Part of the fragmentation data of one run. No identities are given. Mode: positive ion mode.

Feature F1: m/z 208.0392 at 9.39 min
166.8758 ... 100, 160.9741 ... 96, 166.0262 ... 57, 151.1223 ... 11, 127.1429 ... 9, 179.0134 ... 8, 164.9255 ... 7, 89.0783 ... 6, 162.9646 ... 5, 144.9120 ... 5, 133.1711 ... 5, 147.1712 ... 4, 161.8895 ... 4, 179.9927 ... 4, 97.9665 ... 3, 77.1082 ... 3

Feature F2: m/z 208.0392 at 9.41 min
160.9412 ... 100, 166.8929 ... 88, 166.0964 ... 29, 151.1040 ... 15, 127.1060 ... 10, 162.9715 ... 8, 133.0085 ... 6, 162.0024 ... 6, 164.7958 ... 5, 168.0362 ... 5, 144.9883 ... 4, 181.1752 ... 3, 178.8906 ... 3, 152.0397 ... 2, 124.9956 ... 2

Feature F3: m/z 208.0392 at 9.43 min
166.8638 ... 100, 160.9539 ... 85, 165.9630 ... 29, 179.0882 ... 8, 161.9007 ... 5, 151.9624 ... 5, 145.1266 ... 5, 162.9540 ... 5, 151.0852 ... 5, 133.1118 ... 5, 89.0804 ... 4, 131.1146 ... 4, 149.1564 ... 3, 174.8717 ... 3, 180.0512 ... 3, 148.1696 ... 2, 164.9697 ... 2

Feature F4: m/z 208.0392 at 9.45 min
160.9790 ... 100, 166.9142 ... 79, 166.0817 ... 64, 151.1242 ... 12, 161.9593 ... 10, 163.0831 ... 8, 167.9729 ... 8, 165.0943 ... 7, 127.0817 ... 7, 179.0602 ... 4, 145.1873 ... 4, 174.1754 ... 3, 125.9544 ... 2

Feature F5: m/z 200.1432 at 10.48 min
158.9290 ... 100, 171.0647 ... 10, 158.0733 ... 5, 172.1510 ... 3, 157.1083 ... 2

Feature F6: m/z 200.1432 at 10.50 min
158.9282 ... 100, 171.0941 ... 11, 157.9680 ... 5, 157.0232 ... 3, 172.1843 ... 2, 170.0381 ... 2

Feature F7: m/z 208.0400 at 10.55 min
166.8692 ... 100, 160.9001 ... 82, 127.0843 ... 81, 165.9891 ... 43, 162.9796 ... 11, 145.1463 ... 6, 133.1546 ... 6, 161.9845 ... 6, 151.1419 ... 6, 171.1915 ... 6, 149.0973 ... 3, 147.1300 ... 3, 175.0854 ... 2, 108.1407 ... 2, 123.1442 ... 2

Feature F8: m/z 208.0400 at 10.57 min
166.8554 ... 100, 127.1329 ... 76, 160.9584 ... 67, 165.9629 ... 37, 150.9765 ... 8, 161.9712 ... 8, 164.9209 ... 6, 179.0428 ... 6, 174.9791 ... 4, 163.0545 ... 4, 130.9883 ... 4, 133.1285 ... 3, 117.0165 ... 2

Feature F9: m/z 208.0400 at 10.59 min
166.8578 ... 100, 127.1127 ... 81, 161.0464 ... 55, 165.9722 ... 37, 179.0415 ... 9, 165.0575 ... 8, 151.0941 ... 7, 163.0536 ... 6, 161.9696 ... 5, 100.0845 ... 3, 183.9631 ... 3, 145.0821 ... 3, 89.1124 ... 2, 131.0757 ... 2, 116.9492 ... 2

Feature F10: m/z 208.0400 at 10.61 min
127.1115 ... 100, 166.8157 ... 89, 160.9274 ... 63, 165.9364 ... 40, 178.9788 ... 12, 151.1266 ... 8, 163.0880 ... 6, 165.0911 ... 5, 133.0883 ... 4, 139.1473 ... 3, 89.0948 ... 3, 162.1086 ... 2, 145.1120 ... 2

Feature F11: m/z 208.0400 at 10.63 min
166.8835 ... 100, 160.9487 ... 91, 127.0840 ... 90, 165.9558 ... 39, 162.0639 ... 9, 151.1206 ... 7, 163.0548 ... 6, 177.8686 ... 5, 131.0680 ... 5, 133.1372 ... 4, 164.9331 ... 3, 179.0589 ... 3, 175.8344 ... 3, 116.9848 ... 2, 145.0666 ... 2

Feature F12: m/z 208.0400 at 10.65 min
127.0608 ... 100, 166.8769 ... 71, 160.9818 ... 60, 165.9268 ... 23, 144.9964 ... 5, 161.9872 ... 5, 168.0622 ... 2

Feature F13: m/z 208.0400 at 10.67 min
127.0678 ... 100, 166.7950 ... 82, 160.9811 ... 48, 165.9674 ... 25, 131.0709 ... 5, 162.0510 ... 3, 151.9307 ... 3, 133.1255 ... 3, 162.9013 ... 3, 89.0493 ... 2

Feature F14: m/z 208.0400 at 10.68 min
166.8650 ... 100, 127.1096 ... 95, 161.0029 ... 63, 165.9613 ... 25, 151.0602 ... 5, 145.0770 ... 4, 163.0994 ... 4, 100.1050 ... 4, 175.8624 ... 3, 162.1043 ... 3, 178.9551 ... 3, 168.0817 ... 3, 133.0420 ... 2, 131.1257 ... 2

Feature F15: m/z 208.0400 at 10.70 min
127.1282 ... 100, 166.9192 ... 68, 161.0033 ... 45, 166.0679 ... 34, 131.1582 ... 5, 162.0077 ... 5, 163.0119 ... 4, 146.8770 ... 4, 150.9963 ... 4, 133.1187 ... 4, 164.9922 ... 2

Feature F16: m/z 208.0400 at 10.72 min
127.1286 ... 100, 166.9289 ... 76, 160.9980 ... 47, 166.0078 ... 28, 161.8895 ... 7, 151.0035 ... 7, 100.0798 ... 3, 163.0521 ... 3, 144.9291 ... 3, 165.0870 ... 3, 167.9660 ... 2

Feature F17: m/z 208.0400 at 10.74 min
127.0855 ... 100, 160.9234 ... 41, 166.8218 ... 40, 166.0547 ... 26, 162.0481 ... 4, 163.0235 ... 3

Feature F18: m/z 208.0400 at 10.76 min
127.0919 ... 100, 166.8116 ... 64, 160.9925 ... 38, 165.9108 ... 17, 133.0592 ... 3, 162.0753 ... 2, 165.1256 ... 2

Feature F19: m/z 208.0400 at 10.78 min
127.1284 ... 100, 166.9342 ... 45, 160.9939 ... 32, 166.0890 ... 18, 131.0182 ... 3, 163.0067 ... 3, 161.9717 ... 3, 178.2119 ... 2

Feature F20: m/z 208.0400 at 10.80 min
127.1365 ... 100, 166.8721 ... 48, 160.9944 ... 29, 165.9064 ... 14, 163.0746 ... 4, 161.9786 ... 3, 133.0835 ... 2

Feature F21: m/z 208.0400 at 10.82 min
166.8558 ... 100, 160.9740 ... 82, 165.9944 ... 45, 131.1201 ... 8, 178.9870 ... 6, 151.0831 ... 6, 163.1476 ... 5, 161.9700 ... 5, 117.0849 ... 5, 149.1024 ... 4, 175.8550 ... 4, 133.0501 ... 3, 163.9702 ... 2

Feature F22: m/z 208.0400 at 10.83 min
127.1707 ... 100, 166.8770 ... 38, 160.9791 ... 20, 165.9363 ... 16, 150.9731 ... 3, 131.0909 ... 2, 133.0586 ... 2

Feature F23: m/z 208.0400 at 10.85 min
127.1588 ... 100, 166.8915 ... 31, 161.0184 ... 19, 166.0593 ... 11, 100.1280 ... 4, 151.1658 ... 2

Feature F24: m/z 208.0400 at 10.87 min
127.1250 ... 100, 166.8861 ... 27, 160.9655 ... 16, 166.0189 ... 10, 175.1715 ... 2

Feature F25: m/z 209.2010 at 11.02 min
127.1085 ... 100, 128.1327 ... 10, 167.9694 ... 4, 167.0572 ... 3

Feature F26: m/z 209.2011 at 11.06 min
127.1012 ... 100, 128.0775 ... 9, 167.8053 ... 6, 100.1340 ... 4, 166.8696 ... 3

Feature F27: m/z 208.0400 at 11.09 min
127.0741 ... 100, 166.8745 ... 25, 160.9914 ... 15, 165.9787 ... 8

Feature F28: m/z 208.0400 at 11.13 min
127.1249 ... 100, 166.8591 ... 26, 160.9536 ... 15, 165.9876 ... 12, 131.1383 ... 3, 100.1129 ... 3

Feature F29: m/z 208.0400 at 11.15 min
127.1274 ... 100, 166.8464 ... 32, 161.0008 ... 23, 165.9828 ... 11, 133.0410 ... 2, 131.0963 ... 2, 179.0081 ... 2

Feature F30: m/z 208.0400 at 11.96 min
166.9224 ... 100, 160.9413 ... 78, 127.0704 ... 69, 165.9450 ... 54, 151.1051 ... 16, 162.0415 ... 12, 133.1102 ... 10, 117.1427 ... 9, 162.9583 ... 8, 152.0283 ... 7, 165.1182 ... 6, 89.0810 ... 5, 178.9549 ... 5, 149.1539 ... 4, 168.0840 ... 4, 183.8356 ... 3, 181.0537 ... 2

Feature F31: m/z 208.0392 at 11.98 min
166.8628 ... 100, 161.0068 ... 73, 165.9431 ... 61, 151.0929 ... 14, 133.1146 ... 11, 145.1395 ... 10, 178.1844 ... 9, 167.8665 ... 9, 163.0939 ... 8, 162.0020 ... 6, 178.9200 ... 6, 152.0946 ... 3, 165.0378 ... 3, 183.8408 ... 2, 149.0813 ... 2

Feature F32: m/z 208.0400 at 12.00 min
166.9408 ... 100, 166.1087 ... 65, 161.0261 ... 63, 127.1575 ... 42, 133.1562 ... 13, 88.9939 ... 7, 162.0943 ... 5, 148.9341 ... 4, 165.1340 ... 4, 131.0406 ... 4, 145.0839 ... 4, 162.9622 ... 3, 179.1795 ... 3, 154.1994 ... 3

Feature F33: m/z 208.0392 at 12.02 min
166.9119 ... 100, 160.9522 ... 60, 127.1227 ... 49, 166.0842 ... 47, 151.0894 ... 21, 133.1355 ... 12, 89.1194 ... 10, 145.0253 ... 8, 178.9565 ... 6, 163.0196 ... 5, 161.9964 ... 4, 165.1189 ... 4, 177.8185 ... 4, 119.0267 ... 3, 109.1206 ... 2, 146.0408 ... 2

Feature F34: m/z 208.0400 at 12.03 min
166.8219 ... 100, 160.9281 ... 62, 127.0472 ... 48, 165.9955 ... 40, 151.0674 ... 12, 133.0175 ... 8, 162.1153 ... 5, 162.9755 ... 5, 152.1085 ... 3, 146.1239 ... 3, 165.2137 ... 2, 180.1451 ... 2

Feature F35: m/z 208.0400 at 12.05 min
166.8856 ... 100, 160.9650 ... 73, 127.0919 ... 55, 166.0112 ... 49, 151.1088 ... 16, 132.9920 ... 8, 178.9455 ... 7, 145.0782 ... 6, 164.9387 ... 6, 89.0500 ... 6, 152.1057 ... 5, 176.0169 ... 3, 168.0481 ... 3, 162.0281 ... 3, 123.0901 ... 3, 147.0970 ... 3, 179.9832 ... 3, 157.8542 ... 3

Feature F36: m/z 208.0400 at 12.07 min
166.7973 ... 100, 160.9667 ... 91, 166.0151 ... 52, 133.0017 ... 22, 151.0638 ... 15, 162.9959 ... 7, 162.0903 ... 4, 152.0947 ... 4, 130.9613 ... 3, 136.8709 ... 3, 147.1601 ... 3, 135.0974 ... 2

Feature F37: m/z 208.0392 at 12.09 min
166.8486 ... 100, 160.9661 ... 73, 127.1057 ... 60, 165.9876 ... 38, 151.0559 ... 17, 133.0675 ... 8, 131.1725 ... 7, 165.0604 ... 6, 163.0403 ... 5, 162.0808 ... 4, 179.1922 ... 3, 155.0051 ... 3, 148.0275 ... 2, 137.1355 ... 2

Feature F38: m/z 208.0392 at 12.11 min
166.8786 ... 100, 127.1150 ... 51, 160.9339 ... 48, 165.9513 ... 35, 133.1158 ... 12, 161.9514 ... 10, 165.1218 ... 6, 162.9348 ... 5, 179.8622 ... 4, 179.1178 ... 3, 131.1530 ... 2

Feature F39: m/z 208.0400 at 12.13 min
160.9269 ... 100, 165.8623 ... 73, 151.0665 ... 25, 133.0614 ... 15, 131.0630 ... 13, 145.0594 ... 9, 178.9143 ... 8, 175.2091 ... 8, 161.8269 ... 8, 162.8977 ... 7, 100.1387 ... 5, 134.0800 ... 4, 152.1062 ... 4, 178.0130 ... 4, 145.8885 ... 3, 168.0151 ... 3, 183.1382 ... 3, 150.1937 ... 2

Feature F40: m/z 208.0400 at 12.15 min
166.9054 ... 100, 161.0087 ... 56, 127.1067 ... 48, 166.0442 ... 47, 151.1777 ... 14, 133.0688 ... 12, 178.8733 ... 11, 162.9380 ... 8, 164.9278 ... 6, 161.9169 ... 5, 131.0637 ... 4, 175.2010 ... 3, 168.0596 ... 3

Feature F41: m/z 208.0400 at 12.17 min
166.8472 ... 100, 160.9714 ... 50, 165.9580 ... 45, 127.0611 ... 32, 151.1157 ... 18, 89.0662 ... 15, 133.1106 ... 13, 163.0375 ... 8, 164.9577 ... 7, 179.0976 ... 5, 131.0046 ... 4, 147.1004 ... 4, 154.0874 ... 2, 161.9919 ... 2

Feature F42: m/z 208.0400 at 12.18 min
166.8666 ... 100, 127.0765 ... 58, 160.9513 ... 57, 166.0179 ... 52, 133.0639 ... 21, 151.1848 ... 18, 145.0756 ... 8, 179.1276 ... 5, 163.0554 ... 5, 162.0295 ... 4, 147.1536 ... 3, 152.1137 ... 3, 186.7809 ... 2

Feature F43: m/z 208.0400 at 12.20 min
166.9145 ... 100, 160.9923 ... 51, 166.0050 ... 38, 151.1248 ... 20, 133.1272 ... 14, 161.8692 ... 7, 163.0521 ... 6, 145.0546 ... 6, 131.0764 ... 4, 73.0195 ... 3, 178.9549 ... 3, 124.0387 ... 2, 175.0716 ... 2, 143.0392 ... 2

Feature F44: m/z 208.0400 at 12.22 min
166.8946 ... 100, 160.9499 ... 63, 165.9689 ... 48, 127.0802 ... 45, 151.1621 ... 25, 89.0975 ... 22, 133.0310 ... 14, 145.0499 ... 10, 161.9773 ... 6, 163.0524 ... 6, 147.1143 ... 4, 177.7961 ... 3, 178.9993 ... 3, 165.2145 ... 3, 131.1442 ... 3, 167.9388 ... 2

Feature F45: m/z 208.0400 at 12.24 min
166.8805 ... 100, 160.9388 ... 54, 127.0456 ... 46, 165.9958 ... 40, 151.0487 ... 27, 133.0780 ... 20, 89.0690 ... 20, 145.1472 ... 8, 174.1151 ... 3, 161.9576 ... 2

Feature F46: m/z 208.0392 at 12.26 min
166.8478 ... 100, 160.9606 ... 66, 166.0219 ... 66, 127.0856 ... 36, 151.0866 ... 36, 89.0318 ... 25, 133.1316 ... 22, 145.1154 ... 13, 152.1162 ... 5, 162.1022 ... 5, 163.0052 ... 5, 178.8685 ... 4, 131.1106 ... 2, 173.0017 ... 2, 137.1283 ... 2

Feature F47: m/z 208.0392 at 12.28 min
166.9306 ... 100, 160.9516 ... 73, 166.0146 ... 50, 151.1092 ... 46, 133.1564 ... 31, 145.0717 ... 13, 161.9760 ... 5, 175.2019 ... 4, 165.0644 ... 3, 134.1232 ... 2, 172.2031 ... 2

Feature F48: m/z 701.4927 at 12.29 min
683.3857 ... 100, 657.4480 ... 54, 665.3485 ... 49, 666.3165 ... 24, 658.3899 ... 21, 591.3788 ... 21, 684.5233 ... 17, 457.2533 ... 17, 639.4060 ... 15, 574.3348 ... 12, 474.3956 ... 10, 655.4268 ... 10, 659.3653 ... 9, 541.3270 ... 9, 475.3471 ... 8, 532.4827 ... 8, 656.3177 ... 7, 640.3418 ... 7

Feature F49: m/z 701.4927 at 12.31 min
683.3896 ... 100, 665.4638 ... 59, 657.4896 ... 49, 658.4777 ... 25, 591.4144 ... 24, 684.4218 ... 23, 666.4426 ... 22, 574.3629 ... 15, 457.4020 ... 15, 639.4755 ... 12, 656.3644 ... 10, 592.4062 ... 10, 655.5291 ... 10, 474.3108 ... 9, 475.3406 ... 9, 659.5500 ... 8, 573.4088 ... 8, 541.2371 ... 7

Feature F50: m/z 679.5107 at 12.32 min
452.2955 ... 100, 643.3521 ... 68, 435.2529 ... 63, 336.1519 ... 58, 436.3001 ... 50, 562.3111 ... 44, 326.1752 ... 43, 453.3074 ... 38, 209.1265 ... 32, 644.3760 ... 28, 210.0964 ... 28, 337.1790 ... 27, 563.3027 ... 19, 226.2241 ... 16, 552.4471 ... 10, 309.1336 ... 10, 569.4274 ... 10, 561.2759 ... 10

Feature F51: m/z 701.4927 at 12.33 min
683.4398 ... 100, 657.4726 ... 62, 665.4346 ... 59, 591.3776 ... 25, 666.4043 ... 23, 457.2964 ... 20, 684.5144 ... 18, 658.4589 ... 17, 574.4049 ... 17, 655.4479 ... 14, 475.2407 ... 13, 474.3182 ... 12, 592.3912 ... 11, 639.4331 ... 11, 656.4047 ... 9, 659.3943 ... 9, 419.4717 ... 9, 617.4893 ... 9

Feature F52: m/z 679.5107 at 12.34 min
452.2938 ... 100, 643.3425 ... 67, 435.2264 ... 64, 336.1994 ... 51, 436.2782 ... 51, 562.3102 ... 46, 453.3087 ... 37, 326.1922 ... 34, 209.1395 ... 30, 337.1645 ... 24, 644.4085 ... 23, 210.0562 ... 21, 563.3748 ... 17, 226.1419 ... 15, 569.4276 ... 11, 437.2116 ... 10, 561.2707 ... 9, 434.3712 ... 9

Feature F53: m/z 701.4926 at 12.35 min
683.4434 ... 100, 665.3741 ... 64, 657.4454 ... 60, 591.3397 ... 35, 457.1634 ... 30, 658.5138 ... 28, 684.3500 ... 26, 666.3818 ... 26, 639.4521 ... 15, 655.4547 ... 14, 659.5241 ... 13, 574.3686 ... 12, 474.1358 ... 10, 419.1893 ... 9, 617.3982 ... 9, 532.3426 ... 8, 475.4364 ... 8, 667.3862 ... 8

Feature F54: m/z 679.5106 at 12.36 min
452.3119 ... 100, 643.3069 ... 67, 435.2155 ... 67, 436.2921 ... 56, 562.2866 ... 49, 336.0935 ... 48, 326.2701 ... 45, 453.2774 ... 36, 209.1206 ... 29, 337.1839 ... 26, 210.1095 ... 25, 644.4160 ... 21, 226.1795 ... 17, 563.2316 ... 15, 569.4105 ... 14, 561.2366 ... 12, 437.2149 ... 10, 417.3177 ... 10

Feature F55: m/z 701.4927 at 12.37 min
683.3813 ... 100, 657.3670 ... 56, 665.3425 ... 51, 666.4457 ... 31, 658.3491 ... 27, 639.3001 ... 22, 591.3459 ... 22, 659.3563 ... 21, 574.3202 ... 20, 684.3672 ... 18, 457.3979 ... 15, 655.4308 ... 11, 640.5223 ... 10, 475.3719 ... 10, 656.3204 ... 10, 617.4839 ... 10, 592.4708 ... 9, 474.4753 ... 9

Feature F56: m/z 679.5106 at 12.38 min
452.3118 ... 100, 436.2098 ... 55, 643.3534 ... 51, 336.1196 ... 50, 435.2782 ... 47, 562.3247 ... 44, 326.2874 ... 40, 453.3874 ... 31, 209.1040 ... 30, 210.1578 ... 28, 644.4773 ... 21, 226.1464 ... 20, 337.1443 ... 20, 569.4127 ... 15, 561.2488 ... 13, 327.2617 ... 12, 563.3042 ... 11, 309.2124 ... 11

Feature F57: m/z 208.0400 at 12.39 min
166.8804 ... 100, 160.9525 ... 55, 165.9865 ... 42, 127.1544 ... 41, 151.0593 ... 37, 89.0351 ... 31, 133.0135 ... 30, 145.1103 ... 11, 164.9940 ... 6, 162.9214 ... 5, 161.8451 ... 5, 152.1022 ... 4, 147.1742 ... 4, 158.1021 ... 2, 136.1317 ... 2, 134.1313 ... 2

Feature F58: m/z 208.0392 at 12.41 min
166.9830 ... 100, 166.0930 ... 56, 160.9306 ... 51, 151.0696 ... 41, 127.0778 ... 28, 133.0596 ... 26, 89.0474 ... 22, 145.0700 ... 10, 168.0973 ... 4, 174.8908 ... 4, 162.9350 ... 4, 161.8316 ... 4, 179.1033 ... 4, 164.9964 ... 3

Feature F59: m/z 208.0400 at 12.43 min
166.9054 ... 100, 160.9616 ... 55, 127.1052 ... 54, 165.9884 ... 45, 133.0591 ... 26, 151.1805 ... 23, 162.9828 ... 7, 165.0552 ... 4, 161.9504 ... 4, 83.0102 ... 4, 180.1804 ... 3, 131.0506 ... 3

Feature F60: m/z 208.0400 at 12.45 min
166.8190 ... 100, 160.9780 ... 57, 165.9581 ... 48, 127.0984 ... 36, 151.0857 ... 32, 89.0508 ... 19, 133.0042 ... 19, 145.0273 ... 11, 179.0451 ... 7, 162.8723 ... 5, 149.1082 ... 4, 185.0012 ... 4, 151.9967 ... 4, 162.0130 ... 4, 107.0149 ... 3, 124.8433 ... 3, 164.8879 ... 3, 147.1535 ... 3

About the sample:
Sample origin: Thalassiosira pseudonana
Mass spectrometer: Thermo Scientific LTQ FT Ultra
This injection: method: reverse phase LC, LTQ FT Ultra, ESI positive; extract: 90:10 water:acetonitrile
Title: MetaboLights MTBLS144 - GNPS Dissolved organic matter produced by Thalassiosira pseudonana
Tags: Thalassiosira pseudonana
Accession: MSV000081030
